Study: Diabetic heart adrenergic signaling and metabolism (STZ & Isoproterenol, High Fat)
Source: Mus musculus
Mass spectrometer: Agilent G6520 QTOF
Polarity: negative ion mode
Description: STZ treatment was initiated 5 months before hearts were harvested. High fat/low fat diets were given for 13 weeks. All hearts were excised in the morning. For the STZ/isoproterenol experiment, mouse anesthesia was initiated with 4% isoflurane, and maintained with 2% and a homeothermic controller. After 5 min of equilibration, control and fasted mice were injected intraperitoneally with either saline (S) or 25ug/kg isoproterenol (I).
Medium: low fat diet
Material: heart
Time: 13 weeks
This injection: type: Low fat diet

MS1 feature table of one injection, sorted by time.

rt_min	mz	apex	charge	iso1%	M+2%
12.77	433.274	9.3e2	-	-	-
12.77	248.962	9.2e2	-	-	-
12.77	191.058	8.7e2	-	-	-
12.78	219.015	7.6e2	-	-	-
12.78	296.801	7.6e2	-	-	-
12.82	308.083	3.3e3	-	-	-
12.82	256.222	1.2e3	-	-	-
12.82	327.218	8.9e2	-	-	-
12.85	844.533	9.8e2	-	-	-
12.87	204.901	2.3e3	-	-	-
12.87	230.829	9.1e2	-	-	-
12.88	197.797	7.6e2	-	-	-
12.88	991.916	7.6e2	-	-	-
12.88	191.054	7.5e2	-	-	-
12.90	236.848	3.2e3	-	-	-
12.90	154.932	2.0e3	-	-	-
12.90	820.540	2.0e3	-	-	-
12.90	276.838	1.1e3	-	-	-
12.92	154.905	2.4e3	-	-	-
12.92	773.496	1.1e3	-	-	-
12.92	180.940	7.5e2	-	-	-
12.93	195.039	1.8e3	-	-	-
12.93	253.204	8.0e2	-	-	-
12.93	214.856	8.0e2	-	-	-
12.95	114.972	9.7e2	-	-	-
12.95	248.958	9.3e2	-	-	-
12.95	156.904	8.8e2	-	-	-
12.95	176.034	8.6e2	-	-	-
12.95	136.925	7.5e2	-	-	-
12.97	138.932	3.4e3	-	-	-
12.97	864.534	7.4e2	-	-	-
12.98	294.806	1.5e3	-	-	-
12.98	807.960	1.5e3	-	-	-
12.98	836.409	1.1e3	-	-	-
13.00	278.832	1.3e3	-	-	-
13.02	116.956	1.8e3	-	-	-
13.03	132.929	1.7e3	-	-	-
13.05	114.918	8.6e2	-	-	-
13.07	442.115	1.1e3	-	-	-
13.10	214.860	8.1e2	-	-	-
